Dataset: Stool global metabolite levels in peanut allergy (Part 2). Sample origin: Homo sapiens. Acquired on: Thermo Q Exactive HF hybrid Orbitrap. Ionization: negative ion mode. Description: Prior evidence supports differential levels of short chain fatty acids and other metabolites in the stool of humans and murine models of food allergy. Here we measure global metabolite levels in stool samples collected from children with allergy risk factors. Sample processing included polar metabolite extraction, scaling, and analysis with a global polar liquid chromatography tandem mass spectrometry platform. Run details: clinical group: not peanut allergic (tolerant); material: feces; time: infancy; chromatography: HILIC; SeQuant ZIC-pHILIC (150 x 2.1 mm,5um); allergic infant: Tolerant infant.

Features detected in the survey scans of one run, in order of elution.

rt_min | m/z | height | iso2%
12.74 | 89.0082 | 3.9e4 | -
12.76 | 301.1517 | 4.7e4 | -
12.76 | 228.0624 | 4.3e4 | -
12.76 | 156.9426 | 3.8e4 | -
12.78 | 232.0284 | 2.3e5 | -
12.78 | 101.0235 | 1.9e5 | -
12.78 | 233.0776 | 7.5e4 | -
12.80 | 300.0836 | 5.8e4 | -
12.82 | 229.0462 | 7.9e4 | -
12.82 | 91.0389 | 5.3e4 | -
12.82 | 96.9764 | 4.8e4 | -
12.82 | 115.0394 | 3.8e4 | -
12.84 | 111.0191 | 5.6e4 | -
12.84 | 94.9627 | 4.3e4 | -
12.86 | 259.0128 | 1.0e5 | -
12.86 | 161.0086 | 9.8e4 | -
12.86 | 114.0552 | 4.1e4 | -
12.88 | 179.0016 | 1.1e5 | -
12.88 | 424.1475 | 5.8e4 | -
12.88 | 92.0207 | 3.7e4 | -
12.91 | 96.9688 | 9.1e4 | -
12.91 | 411.1296 | 4.7e4 | -
12.93 | 102.9837 | 5.5e4 | -
12.95 | 111.0191 | 4.2e4 | -
12.95 | 265.0566 | 4.0e4 | -
12.97 | 179.0556 | 2.0e5 | -
12.97 | 247.0307 | 9.3e4 | -
12.97 | 90.0267 | 5.7e4 | -
12.97 | 96.9764 | 4.4e4 | -
12.97 | 253.0463 | 3.8e4 | -
12.99 | 148.9907 | 1.1e5 | -
12.99 | 104.0059 | 5.7e4 | -
12.99 | 260.1363 | 4.9e4 | -
12.99 | 93.0003 | 4.5e4 | -
12.99 | 198.0403 | 4.1e4 | -
13.01 | 313.1515 | 1.0e5 | -
13.06 | 89.0080 | 3.7e4 | -
13.08 | 287.1360 | 1.7e5 | -
13.08 | 132.9852 | 6.8e4 | -
13.10 | 111.0191 | 4.9e4 | -
13.10 | 122.0240 | 4.0e4 | -
13.12 | 200.9858 | 1.3e5 | -
13.12 | 247.0456 | 1.2e5 | -
13.12 | 166.9569 | 7.5e4 | -
13.12 | 232.1300 | 7.4e4 | -
13.12 | 202.1191 | 7.3e4 | -
13.12 | 165.0402 | 7.2e4 | -
13.15 | 105.0183 | 2.4e5 | -
13.15 | 121.0287 | 1.4e5 | -
13.15 | 171.1385 | 6.7e4 | -
13.15 | 131.0343 | 5.5e4 | -
13.15 | 151.0395 | 4.5e4 | -
13.15 | 129.0549 | 4.1e4 | -
13.15 | 129.0915 | 4.0e4 | -
13.17 | 233.0299 | 1.2e5 | -
13.17 | 123.9012 | 4.0e4 | -
13.17 | 114.0552 | 4.0e4 | -
13.19 | 264.0184 | 4.3e4 | -
13.21 | 282.0654 | 7.5e4 | -
13.21 | 122.9669 | 6.8e4 | -
13.21 | 94.9961 | 4.3e4 | -
13.21 | 89.0384 | 4.3e4 | -
13.21 | 128.0346 | 3.9e4 | -
13.21 | 127.0757 | 3.9e4 | -
13.23 | 230.1256 | 8.3e4 | -
13.23 | 165.0188 | 5.2e4 | -
13.23 | 111.0190 | 4.9e4 | -
13.23 | 71.0127 | 4.4e4 | -
13.23 | 134.9603 | 4.3e4 | -
13.25 | 132.9862 | 2.0e5 | -
13.25 | 133.0418 | 1.6e5 | -
13.25 | 101.0234 | 6.5e4 | -
13.25 | 96.9764 | 4.4e4 | -
13.28 | 145.0135 | 1.3e5 | -
13.30 | 102.0550 | 3.8e4 | -
13.30 | 115.0392 | 3.8e4 | -
13.32 | 140.9648 | 5.9e4 | -
13.32 | 131.0344 | 4.0e4 | -
13.34 | 165.0187 | 7.9e4 | -
13.34 | 122.9668 | 6.0e4 | -
13.38 | 189.0512 | 1.5e5 | -
13.38 | 503.1617 | 8.7e4 | -
13.38 | 98.0237 | 4.6e4 | -
13.38 | 146.0452 | 3.8e4 | -
13.40 | 146.9654 | 4.1e4 | -
13.42 | 94.9631 | 4.1e4 | -
13.44 | 353.0724 | 1.2e5 | -
13.44 | 96.9764 | 4.9e4 | -
13.46 | 101.0234 | 7.2e4 | -
13.46 | 343.1618 | 6.1e4 | -
13.46 | 203.0669 | 5.9e4 | -
13.50 | 287.0520 | 5.2e4 | -
13.50 | 89.0384 | 4.1e4 | -
13.50 | 159.0657 | 4.1e4 | -
13.50 | 94.9961 | 4.0e4 | -
13.53 | 161.0086 | 5.7e4 | -
13.53 | 92.0206 | 5.7e4 | -
13.53 | 267.1073 | 5.7e4 | -
13.53 | 111.0191 | 5.2e4 | -
13.53 | 117.0184 | 4.0e4 | -
13.53 | 103.9980 | 3.9e4 | -
13.55 | 139.0030 | 1.8e5 | -
13.55 | 69.0335 | 1.3e5 | -
13.55 | 133.0862 | 1.1e5 | -
13.55 | 95.0126 | 6.0e4 | -
13.55 | 421.0659 | 4.7e4 | -
13.55 | 141.0187 | 4.2e4 | -
13.58 | 143.1071 | 1.8e5 | -
13.58 | 274.1408 | 4.6e4 | -
13.60 | 300.0724 | 5.3e4 | -
13.60 | 89.0085 | 4.0e4 | -
13.62 | 295.0670 | 5.7e4 | -
13.62 | 89.0387 | 4.4e4 | -
13.64 | 96.9763 | 3.9e4 | -
13.66 | 230.0304 | 2.2e5 | -
13.66 | 101.0234 | 6.2e4 | -
13.69 | 129.0550 | 4.2e4 | -
13.69 | 90.9937 | 3.9e4 | -
13.71 | 184.9678 | 3.8e4 | -
13.76 | 352.1249 | 4.5e4 | -
13.78 | 94.9627 | 4.4e4 | -
13.78 | 89.0080 | 4.1e4 | -
13.80 | 105.9990 | 1.7e5 | -
13.80 | 101.0235 | 6.4e4 | -
13.80 | 114.0552 | 4.3e4 | -
13.82 | 339.1281 | 6.3e4 | -
13.82 | 93.0003 | 4.9e4 | -
13.82 | 117.0185 | 4.7e4 | -
13.84 | 157.1340 | 6.1e4 | -
13.86 | 307.1623 | 9.7e4 | -
13.86 | 285.1318 | 4.9e4 | -
13.88 | 332.1100 | 1.1e5 | -
13.88 | 115.0393 | 3.9e4 | -
13.88 | 94.9966 | 3.8e4 | -
13.90 | 92.0206 | 6.0e4 | -
13.90 | 247.0458 | 5.9e4 | -
13.92 | 117.0185 | 4.4e4 | -
13.92 | 114.0552 | 3.7e4 | -
13.94 | 121.0287 | 1.4e5 | -
13.94 | 375.1047 | 9.8e4 | -
13.94 | 129.0550 | 3.7e4 | -
13.96 | 122.9668 | 7.0e4 | -
14.00 | 91.0389 | 7.1e4 | -
14.00 | 111.0191 | 4.4e4 | -
14.02 | 165.0552 | 1.1e5 | -
14.02 | 156.9425 | 7.6e4 | -
14.02 | 261.0250 | 6.6e4 | -
14.05 | 89.0084 | 3.9e4 | -
14.05 | 94.9631 | 3.8e4 | -
14.11 | 121.0287 | 1.5e5 | -
14.11 | 105.9351 | 3.8e4 | -
14.14 | 111.0191 | 4.7e4 | -
14.16 | 335.1573 | 1.4e5 | 4
14.18 | 180.9576 | 4.6e4 | -
14.20 | 172.9574 | 1.1e5 | -
14.22 | 149.0086 | 6.0e4 | -
14.22 | 75.0076 | 4.1e4 | -
14.24 | 203.0558 | 1.1e5 | -
14.24 | 122.9668 | 9.2e4 | -
14.24 | 117.0185 | 4.0e4 | -
14.26 | 375.1157 | 4.1e4 | -
14.29 | 225.0853 | 3.8e4 | -
14.31 | 134.9604 | 4.8e4 | -
14.31 | 259.0129 | 4.6e4 | -
14.34 | 89.0085 | 3.7e4 | -
14.40 | 145.0975 | 4.5e4 | -
14.43 | 243.0179 | 1.2e5 | 2
14.43 | 665.2151 | 5.1e4 | -
14.45 | 91.0389 | 6.3e4 | -
14.45 | 227.0194 | 4.2e4 | -
14.47 | 123.9014 | 3.9e4 | -
14.50 | 140.9649 | 7.8e4 | -
14.52 | 199.1699 | 4.4e4 | -
14.52 | 94.9626 | 4.0e4 | -
14.54 | 95.9791 | 9.6e4 | -
14.54 | 162.9595 | 5.5e4 | -
14.56 | 101.0598 | 2.1e5 | -
14.56 | 303.1310 | 1.1e5 | -
14.56 | 156.9425 | 8.6e4 | -
14.56 | 222.9146 | 3.8e4 | -
14.58 | 146.9653 | 1.2e5 | -
14.58 | 188.9389 | 9.3e4 | -
14.58 | 134.9604 | 5.4e4 | -
14.58 | 111.0191 | 5.0e4 | -
14.58 | 89.0384 | 4.5e4 | -
14.58 | 94.9961 | 4.0e4 | -
14.62 | 375.1047 | 5.5e4 | -
14.62 | 89.0085 | 3.9e4 | -
14.62 | 94.9631 | 3.7e4 | -
14.67 | 117.0185 | 4.6e4 | -
14.69 | 184.0296 | 1.1e5 | -
14.69 | 140.9649 | 7.9e4 | -
14.69 | 391.0495 | 7.8e4 | -
14.69 | 228.9315 | 5.1e4 | -
14.69 | 114.0552 | 3.8e4 | -
14.71 | 91.0388 | 6.7e4 | -
14.71 | 115.0392 | 4.5e4 | -
14.71 | 89.0080 | 4.3e4 | -
14.75 | 159.0657 | 3.9e4 | -
14.77 | 92.0206 | 5.2e4 | -
14.79 | 93.0003 | 6.1e4 | -
14.79 | 129.0549 | 5.2e4 | -
14.79 | 151.0394 | 3.9e4 | -
14.81 | 89.0387 | 4.6e4 | -
14.81 | 114.0552 | 4.3e4 | -
14.81 | 128.0346 | 3.7e4 | -
14.87 | 235.9533 | 4.4e4 | -
14.87 | 210.9719 | 4.1e4 | -
14.90 | 96.9765 | 1.0e5 | -
14.90 | 91.0389 | 6.7e4 | -
14.90 | 136.9392 | 3.8e4 | -
14.92 | 94.9630 | 4.6e4 | -
14.92 | 105.9350 | 3.9e4 | -
14.94 | 338.0728 | 5.0e4 | -
14.94 | 375.1046 | 4.4e4 | -
14.94 | 129.0549 | 3.8e4 | -
14.96 | 241.0022 | 6.2e4 | -
14.96 | 180.9419 | 5.0e4 | -
14.96 | 260.8731 | 4.7e4 | -
14.98 | 196.9229 | 5.9e4 | -
14.98 | 117.0186 | 5.2e4 | -
14.98 | 136.9393 | 5.0e4 | -
14.98 | 221.0300 | 4.0e4 | -
15.00 | 174.9368 | 6.2e4 | -
15.00 | 336.8587 | 5.5e4 | -
15.00 | 89.0081 | 4.6e4 | -
15.00 | 504.1471 | 4.5e4 | -
15.02 | 158.9340 | 1.4e5 | -
15.02 | 238.8910 | 8.5e4 | -
15.02 | 335.1572 | 6.5e4 | -
15.02 | 93.0179 | 4.6e4 | -
15.02 | 94.9626 | 3.9e4 | -
15.04 | 152.9171 | 4.5e4 | -
15.06 | 173.0086 | 1.2e5 | -
15.06 | 189.0401 | 1.2e5 | -
15.06 | 114.0552 | 4.2e4 | -
15.06 | 128.0346 | 4.2e4 | -
15.06 | 115.0392 | 3.9e4 | -
15.08 | 96.9762 | 1.1e5 | -
15.11 | 224.9059 | 7.5e4 | -
15.11 | 235.9533 | 5.9e4 | -
15.15 | 143.1183 | 1.8e5 | -
15.15 | 101.0234 | 7.3e4 | -
15.17 | 89.0383 | 4.5e4 | -
15.19 | 96.9764 | 5.7e4 | -
15.25 | 129.0550 | 4.3e4 | -
15.25 | 205.0348 | 3.9e4 | -
15.27 | 89.0383 | 4.5e4 | -
15.27 | 115.0392 | 3.8e4 | -
15.29 | 174.9817 | 7.8e4 | -
15.31 | 133.0863 | 1.3e5 | -
15.31 | 89.0389 | 4.6e4 | -
15.31 | 93.0179 | 4.1e4 | -
15.34 | 162.9595 | 9.3e4 | -
15.34 | 114.0552 | 4.2e4 | -
15.36 | 87.0077 | 7.3e4 | -
15.36 | 197.0062 | 6.0e4 | -
15.42 | 89.0081 | 4.8e4 | -
15.42 | 115.0392 | 4.6e4 | -
15.44 | 74.9897 | 6.4e4 | -
15.44 | 94.9628 | 4.3e4 | -
15.46 | 117.0185 | 4.2e4 | -
15.46 | 89.0382 | 4.0e4 | -
15.50 | 166.0537 | 1.0e5 | -
15.50 | 105.9350 | 4.7e4 | -
15.54 | 76.9689 | 4.9e4 | -
15.57 | 91.0389 | 6.9e4 | -
15.59 | 96.9764 | 4.9e4 | -
15.66 | 96.9764 | 4.7e4 | -
15.68 | 101.0234 | 5.7e4 | -
15.68 | 89.0085 | 4.2e4 | -
15.72 | 94.9965 | 3.7e4 | -
15.75 | 89.0387 | 4.6e4 | -
15.77 | 129.0551 | 4.3e4 | -
15.83 | 111.0191 | 4.4e4 | -
15.83 | 75.0076 | 4.2e4 | -
15.87 | 117.0185 | 4.2e4 | -
15.95 | 121.0287 | 2.0e5 | -
15.95 | 115.0756 | 1.9e5 | -
15.95 | 157.1228 | 1.6e5 | -
15.95 | 165.0403 | 6.0e4 | -
15.95 | 115.0393 | 4.0e4 | -
15.97 | 89.0384 | 4.4e4 | -
15.99 | 91.0389 | 6.5e4 | -
16.12 | 96.9687 | 1.4e5 | -
16.16 | 89.0080 | 4.6e4 | -
16.16 | 94.9626 | 4.2e4 | -
16.16 | 96.9764 | 3.9e4 | -
16.18 | 101.0234 | 6.1e4 | -
16.21 | 98.0238 | 3.9e4 | -
16.27 | 89.0387 | 4.6e4 | -
16.29 | 129.0550 | 3.8e4 | -
16.36 | 165.0403 | 4.7e4 | -
16.38 | 75.0076 | 4.0e4 | -
16.38 | 105.9350 | 4.0e4 | -
16.38 | 93.0178 | 3.7e4 | -
16.42 | 201.1352 | 8.9e4 | -
16.51 | 161.0450 | 7.9e4 | -
16.51 | 281.1077 | 4.2e4 | -
16.51 | 117.0185 | 3.9e4 | -
16.55 | 122.9668 | 1.6e5 | -
16.55 | 246.9297 | 8.2e4 | -
16.55 | 262.9074 | 4.0e4 | -
16.60 | 91.0389 | 6.4e4 | -
16.60 | 96.9764 | 4.6e4 | -
16.62 | 105.9350 | 4.7e4 | -
16.66 | 89.0081 | 4.5e4 | -
16.68 | 94.9631 | 3.7e4 | -
16.70 | 95.9791 | 8.6e4 | -
16.70 | 96.9591 | 6.8e4 | -
16.75 | 129.0550 | 4.1e4 | -
16.75 | 117.0185 | 3.8e4 | -
16.77 | 96.9763 | 5.3e4 | -
16.77 | 111.0192 | 3.9e4 | -
16.79 | 75.0076 | 4.2e4 | -
16.83 | 122.9667 | 1.7e5 | -
16.83 | 312.9017 | 4.3e4 | -
16.83 | 328.8790 | 4.1e4 | -
16.97 | 94.9632 | 3.8e4 | -
17.01 | 94.9917 | 4.1e4 | -
17.04 | 91.0388 | 5.0e4 | -
17.04 | 89.0384 | 4.7e4 | -
17.04 | 111.0191 | 3.9e4 | -
17.04 | 94.9961 | 3.8e4 | -
17.10 | 140.9649 | 1.6e5 | -
17.10 | 129.0549 | 3.8e4 | -
17.14 | 101.0234 | 5.6e4 | -
17.14 | 136.0760 | 3.9e4 | -
17.17 | 93.0178 | 3.8e4 | -
17.19 | 116.9277 | 5.4e4 | -
17.21 | 94.9626 | 4.0e4 | -
17.30 | 156.9426 | 1.8e5 | -
17.32 | 96.9764 | 4.5e4 | -
17.34 | 91.0389 | 7.3e4 | -
17.34 | 117.0186 | 4.0e4 | -
17.38 | 184.1086 | 5.8e4 | -
17.42 | 94.9626 | 4.3e4 | -
17.42 | 94.9918 | 4.3e4 | -
17.44 | 161.0926 | 5.1e4 | -
17.44 | 287.1360 | 4.2e4 | -
17.46 | 89.0384 | 4.9e4 | -
17.46 | 105.9350 | 4.8e4 | -
17.46 | 94.9961 | 3.8e4 | -
17.51 | 129.0550 | 4.4e4 | -
17.55 | 116.9276 | 5.4e4 | -
17.55 | 101.0234 | 5.0e4 | -
17.55 | 183.1246 | 4.3e4 | -
17.59 | 117.0185 | 3.8e4 | -
17.61 | 121.0287 | 1.8e5 | -
17.72 | 111.0190 | 4.0e4 | -
17.72 | 129.0550 | 3.9e4 | -
17.72 | 115.0392 | 3.9e4 | -
17.74 | 94.9630 | 4.1e4 | -
17.74 | 96.9763 | 3.8e4 | -
17.83 | 129.0913 | 3.7e4 | -
17.85 | 157.1228 | 1.8e5 | -
17.85 | 89.0083 | 5.0e4 | -
17.87 | 115.0756 | 1.8e5 | -
17.87 | 114.0552 | 3.7e4 | -
17.89 | 89.0383 | 5.0e4 | -
17.91 | 111.0191 | 3.7e4 | -
18.03 | 214.1193 | 7.5e4 | -
18.05 | 115.0755 | 2.1e5 | -
18.05 | 244.1665 | 1.8e5 | -
18.05 | 199.1699 | 4.1e4 | -
18.07 | 96.9763 | 3.9e4 | -
18.09 | 105.9350 | 3.9e4 | -
18.13 | 117.0185 | 3.7e4 | -
18.16 | 91.0389 | 7.0e4 | -
18.16 | 89.0385 | 5.0e4 | -
18.16 | 94.9964 | 3.8e4 | -
18.20 | 75.0076 | 3.9e4 | -
18.22 | 94.9918 | 4.8e4 | -
18.22 | 89.0079 | 4.7e4 | -
18.33 | 89.0389 | 4.7e4 | -
18.35 | 89.0083 | 4.9e4 | -
18.35 | 96.9590 | 4.7e4 | -
18.39 | 94.9918 | 5.5e4 | -
18.39 | 116.9277 | 5.1e4 | -
18.41 | 327.1421 | 9.7e4 | -
18.41 | 89.0383 | 5.0e4 | -
18.41 | 105.9349 | 3.7e4 | -
18.50 | 89.0386 | 5.3e4 | -
18.52 | 75.0076 | 4.0e4 | -
18.54 | 101.0234 | 5.2e4 | -
18.54 | 129.0549 | 4.6e4 | -
18.56 | 140.9649 | 1.4e5 | -
18.60 | 94.9626 | 4.3e4 | -
18.63 | 117.0184 | 3.8e4 | -
18.69 | 116.9277 | 4.5e4 | -
18.71 | 94.9918 | 5.1e4 | -
18.75 | 91.0389 | 7.1e4 | -
18.75 | 89.0389 | 4.6e4 | -
18.77 | 156.9425 | 1.8e5 | -
18.77 | 247.9116 | 4.1e4 | -
18.90 | 89.0383 | 5.1e4 | -
18.95 | 89.0080 | 5.1e4 | -
18.99 | 96.9763 | 4.3e4 | -
19.01 | 122.9667 | 1.6e5 | -
19.01 | 75.0076 | 4.4e4 | -
